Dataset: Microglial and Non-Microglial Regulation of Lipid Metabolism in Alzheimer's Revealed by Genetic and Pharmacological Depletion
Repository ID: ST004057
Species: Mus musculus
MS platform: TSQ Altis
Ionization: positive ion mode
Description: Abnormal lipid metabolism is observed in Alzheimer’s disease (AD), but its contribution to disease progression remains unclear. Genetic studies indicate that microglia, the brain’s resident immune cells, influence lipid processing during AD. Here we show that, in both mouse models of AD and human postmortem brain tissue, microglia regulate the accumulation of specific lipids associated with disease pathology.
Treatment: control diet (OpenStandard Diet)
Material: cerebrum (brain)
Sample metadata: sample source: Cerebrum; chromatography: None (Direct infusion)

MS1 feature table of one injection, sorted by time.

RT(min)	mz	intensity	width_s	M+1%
0.08	778.3	7.8e5	5	-
0.10	677.1	2.3e5	9	-
0.12	958.3	4.5e5	3	-
0.12	945.3	2.1e5	5	-
0.12	949.4	2.0e5	21	-
0.13	935.6	2.5e5	43	61
0.13	918.9	2.3e5	10	-
0.13	927.3	2.2e5	11	-
0.13	500.3	1.7e5	60	-
0.17	999.5	2.6e5	12	-
0.18	983.5	1.7e5	6	-
0.18	652.1	1.7e5	5	-
0.20	825.6	5.6e5	12	-
0.20	969.2	2.6e5	28	-
0.22	899.7	1.3e6	4	-
0.22	883.4	3.2e5	10	-
0.22	924.0	1.9e5	14	-
0.22	610.7	1.7e5	9	-
0.23	862.4	2.1e5	12	-
0.23	973.0	2.0e5	6	-
0.23	891.2	2.0e5	22	-
0.23	823.1	1.9e5	7	-
0.23	906.0	1.7e5	8	-
0.25	937.8	3.3e5	288	95
0.25	941.8	3.3e5	353	-
0.27	927.6	5.9e5	4	-
0.27	926.8	5.1e5	4	-
0.27	599.8	4.5e5	15	38
0.27	846.9	2.5e5	7	-
0.27	864.2	2.4e5	10	-
0.27	965.4	1.9e5	11	-
0.27	552.5	1.7e5	13	-
0.28	711.1	3.0e5	15	-
0.28	991.7	2.2e5	314	-
0.30	993.6	2.0e5	15	-
0.30	895.2	1.6e5	6	-
0.30	928.2	1.6e5	15	-
0.30	935.2	1.6e5	14	-
0.32	879.3	2.4e5	18	-
0.32	656.8	2.3e5	13	-
